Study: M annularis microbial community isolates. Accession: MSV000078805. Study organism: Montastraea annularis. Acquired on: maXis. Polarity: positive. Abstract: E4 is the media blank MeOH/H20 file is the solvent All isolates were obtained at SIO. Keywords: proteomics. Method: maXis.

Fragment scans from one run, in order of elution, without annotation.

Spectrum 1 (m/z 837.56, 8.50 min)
449.29[34]
613.72[43]
622.76[27]
624.30[31]
632.55[28]
675.64[43]
710.69[38]
731.69[33]
743.68[36]
757.66[25]
774.12[26]
775.02[25]
802.97[25]
837.55[100]

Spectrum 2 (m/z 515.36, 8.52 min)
289.16[17]
320.89[20]
426.30[17]
440.79[16]
451.14[17]
457.84[18]
478.31[21]
492.09[17]
500.81[17]
513.15[23]
513.33[20]
513.36[20]
513.41[17]
515.36[100]

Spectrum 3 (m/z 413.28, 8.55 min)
104.41[53]
164.95[51]
217.21[49]
284.87[62]
313.21[54]
315.89[62]
320.89[53]
332.87[58]
370.88[53]
378.36[69]
387.36[63]
392.27[49]
413.28[100]
413.31[60]

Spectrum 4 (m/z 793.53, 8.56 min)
430.51[29]
479.22[27]
521.46[26]
618.57[22]
654.73[27]
656.79[26]
658.79[22]
709.20[38]
721.22[23]
728.98[23]
729.13[24]
745.01[21]
756.69[25]
793.53[100]

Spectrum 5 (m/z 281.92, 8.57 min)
150.07[35]
175.91[34]
185.91[35]
204.91[35]
222.96[38]
234.91[36]
241.66[34]
252.91[65]
260.43[46]
260.92[58]
267.07[38]
269.92[100]
270.93[38]
282.22[56]

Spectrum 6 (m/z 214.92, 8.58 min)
151.14[39]
170.96[34]
171.46[33]
172.10[36]
173.93[100]
177.15[42]
183.09[36]
184.10[41]
192.96[40]
195.91[29]
200.94[37]
201.94[43]
202.97[42]
213.14[60]

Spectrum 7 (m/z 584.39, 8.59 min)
352.43[49]
380.85[48]
402.85[52]
409.89[67]
423.69[56]
468.86[49]
491.86[60]
511.79[100]
522.28[62]
533.25[66]
541.75[67]
581.86[71]
582.41[66]
584.38[64]

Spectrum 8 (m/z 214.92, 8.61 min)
137.01[75]
173.94[79]
182.93[95]
182.96[87]
183.62[98]
198.47[100]
200.90[85]
203.45[95]
203.66[84]
209.95[95]
211.97[87]
212.15[87]
213.13[97]
214.98[87]

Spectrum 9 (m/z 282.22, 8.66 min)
134.10[27]
210.40[27]
215.90[28]
221.12[30]
233.15[30]
234.92[27]
239.12[30]
244.90[31]
251.92[27]
253.62[27]
257.26[29]
266.95[27]
267.99[33]
282.22[100]

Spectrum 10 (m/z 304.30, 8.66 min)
128.81[53]
152.90[47]
189.17[48]
221.08[45]
228.92[52]
237.90[43]
243.41[41]
245.90[70]
263.90[45]
283.01[42]
284.87[49]
293.43[47]
299.55[60]
304.30[100]

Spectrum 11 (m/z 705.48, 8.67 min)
195.09[24]
225.93[40]
404.85[28]
424.58[23]
431.18[29]
574.77[32]
585.73[23]
603.01[37]
609.76[28]
622.01[31]
629.73[26]
641.40[23]
659.09[33]
705.47[100]

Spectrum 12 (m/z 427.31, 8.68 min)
156.97[39]
266.88[42]
271.41[42]
288.92[65]
294.37[41]
325.32[40]
349.43[39]
350.50[46]
373.43[43]
380.34[43]
407.72[36]
424.38[41]
425.28[39]
427.30[100]
